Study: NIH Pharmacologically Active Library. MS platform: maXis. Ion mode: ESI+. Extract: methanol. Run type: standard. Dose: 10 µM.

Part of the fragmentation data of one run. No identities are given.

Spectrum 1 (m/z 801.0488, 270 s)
LARGE (>10%)	313.004, 322.931, 333.053, 345.968, 363.980, 412.014, 413.010, 414.015, 415.017, 416.012, 416.694, 428.931, 430.024, 577.939

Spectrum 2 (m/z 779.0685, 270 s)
LARGE (>10%)	84.872, 117.095, 194.192, 220.974, 286.944, 293.875, 306.961, 307.958, 308.949, 323.985, 325.979, 450.955, 517.512, 530.025

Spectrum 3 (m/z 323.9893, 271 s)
LARGE (>10%)	117.058, 143.056, 155.982, 157.015, 165.009, 179.010, 179.033, 180.021, 180.045, 204.979, 220.976, 222.973, 242.999, 306.964

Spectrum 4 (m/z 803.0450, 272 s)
LARGE (>10%)	270.948, 345.969, 347.965, 363.989, 364.979, 365.256, 412.016, 414.009, 415.031, 430.021, 432.017, 591.246, 644.407, 693.904

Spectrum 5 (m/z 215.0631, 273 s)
LARGE (>10%)	75.943, 102.047, 103.054, 137.015, 165.069, 166.074, 177.071, 177.862, 178.077, 179.085, 180.089, 181.100
SMALL (<10%)	75.972, 182.115

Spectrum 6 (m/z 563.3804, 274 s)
LARGE (>10%)	330.866, 336.911, 338.125, 389.701, 452.504, 472.510, 552.062, 563.376
SMALL (<10%)	326.079, 377.840, 394.260, 401.035, 402.328, 561.875

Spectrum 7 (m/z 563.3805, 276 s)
LARGE (>10%)	563.376
SMALL (<10%)	136.973, 187.053, 276.950, 328.063, 355.692, 379.920, 396.397, 398.945, 447.294, 487.322, 519.226, 555.927, 559.471

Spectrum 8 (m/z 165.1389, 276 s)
LARGE (>10%)	107.886, 108.076, 111.079, 115.053, 138.012, 139.068, 144.044, 153.136, 161.152, 162.048, 163.046

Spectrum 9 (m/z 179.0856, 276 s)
LARGE (>10%)	77.892, 120.042, 123.011, 125.875, 138.080, 139.045, 147.077, 150.046, 151.057, 152.062, 163.049, 165.067, 176.056, 177.067

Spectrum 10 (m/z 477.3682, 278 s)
LARGE (>10%)	169.020, 185.122, 186.047, 192.918, 209.119, 220.169, 238.883, 250.174, 251.177, 286.248, 295.891, 313.927, 332.029, 339.003

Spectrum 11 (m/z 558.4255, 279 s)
LARGE (>10%)	107.079, 272.161, 329.018, 341.235, 342.173, 350.146, 354.053, 368.038, 369.165, 411.820, 415.873, 431.176, 502.245, 556.302

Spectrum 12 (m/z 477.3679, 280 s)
LARGE (>10%)	111.133, 205.191, 220.096, 246.207, 250.176, 250.851, 251.183, 255.154, 265.150, 271.121, 287.968, 302.149, 352.874, 475.276

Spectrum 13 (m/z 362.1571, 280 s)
LARGE (>10%)	110.070, 110.093, 112.994, 115.096, 131.041, 136.029, 146.114, 151.064, 177.061, 179.095, 216.069, 220.134, 233.101, 318.161

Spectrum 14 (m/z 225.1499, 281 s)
LARGE (>10%)	91.056, 125.139, 132.070, 135.077, 139.040, 149.095, 150.102, 155.056, 177.089, 178.085, 180.082, 195.100, 196.099, 210.126

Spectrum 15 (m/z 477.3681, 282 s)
LARGE (>10%)	80.023, 159.105, 250.174, 251.179, 258.859, 332.857, 341.221, 351.381, 356.834, 365.207, 474.316, 475.287
SMALL (<10%)	98.061, 420.510

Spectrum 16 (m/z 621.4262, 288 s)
LARGE (>10%)	621.417
SMALL (<10%)	204.038, 243.113, 247.089, 270.918, 271.046, 281.052, 335.014, 348.368, 358.897, 435.851, 446.827, 459.278, 468.844

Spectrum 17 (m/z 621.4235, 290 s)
LARGE (>10%)	621.418
SMALL (<10%)	155.063, 239.122, 256.159, 275.058, 325.145, 331.202, 356.408, 363.223, 389.059, 451.851, 467.215, 505.354, 590.306

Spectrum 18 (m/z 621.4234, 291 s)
LARGE (>10%)	621.418
SMALL (<10%)	146.890, 273.173, 304.947, 368.836, 383.029, 394.927, 421.281, 434.812, 487.316, 490.784, 577.804, 615.369, 619.776

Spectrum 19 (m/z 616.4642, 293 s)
LARGE (>10%)	155.100, 160.077, 218.904, 219.128, 227.174, 251.163, 256.086, 260.150, 275.015, 276.903, 352.227, 355.226, 488.486, 613.303

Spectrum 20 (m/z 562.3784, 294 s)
LARGE (>10%)	102.094, 133.085, 210.202, 219.169, 220.184, 244.866, 247.164, 257.119, 260.134, 306.377, 327.145, 362.274, 371.149, 385.097

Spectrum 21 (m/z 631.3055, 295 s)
LARGE (>10%)	327.146, 328.150
SMALL (<10%)	143.047, 156.948, 231.127, 246.901, 328.914, 329.158, 329.232, 343.109, 355.406, 408.145, 422.872, 564.065

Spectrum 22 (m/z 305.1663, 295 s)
LARGE (>10%)	98.059, 117.069, 128.060, 132.081, 143.073, 144.081, 146.095, 158.096, 162.091, 230.091, 232.114, 243.105, 271.119, 287.151

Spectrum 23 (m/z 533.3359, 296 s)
LARGE (>10%)	147.101, 213.104, 231.263, 237.829, 251.956, 290.999, 313.364, 346.962, 372.900, 394.066, 429.278, 446.806, 473.207, 487.315

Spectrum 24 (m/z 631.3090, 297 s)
LARGE (>10%)	107.971, 176.109, 193.043, 246.126, 316.862, 321.927, 327.144, 328.145, 370.839, 470.177, 511.130, 543.407, 628.385, 629.254

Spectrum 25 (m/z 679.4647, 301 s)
LARGE (>10%)	251.078, 275.847, 326.877, 339.172, 400.859, 437.040, 448.427, 478.921, 487.312, 516.747, 524.066, 553.095, 630.536, 679.456

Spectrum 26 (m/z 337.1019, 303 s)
LARGE (>10%)	115.053, 121.037, 168.070, 180.078, 197.040, 212.082, 217.059, 228.078, 232.090, 260.083, 276.081, 277.089, 288.110, 290.095

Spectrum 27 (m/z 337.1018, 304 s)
LARGE (>10%)	181.083, 209.083, 210.089, 212.086, 226.086, 230.076, 232.091, 256.080, 258.069, 259.073, 272.072, 276.082, 277.081, 290.096

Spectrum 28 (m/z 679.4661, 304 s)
LARGE (>10%)	679.458
SMALL (<10%)	143.092, 194.053, 199.039, 199.841, 232.093, 240.099, 249.098, 261.095, 278.075, 321.166, 329.148, 389.252, 437.781

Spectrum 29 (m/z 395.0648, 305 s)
LARGE (>10%)	143.051, 179.055, 191.061, 192.067, 210.091, 212.079, 226.082, 227.088, 232.092, 239.061, 248.078, 276.081, 290.097, 291.105

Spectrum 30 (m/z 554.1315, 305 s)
LARGE (>10%)	99.878, 154.066, 174.222, 186.237, 210.085, 226.083, 232.092, 233.094, 240.103, 248.056, 272.077, 276.080, 290.096, 291.102
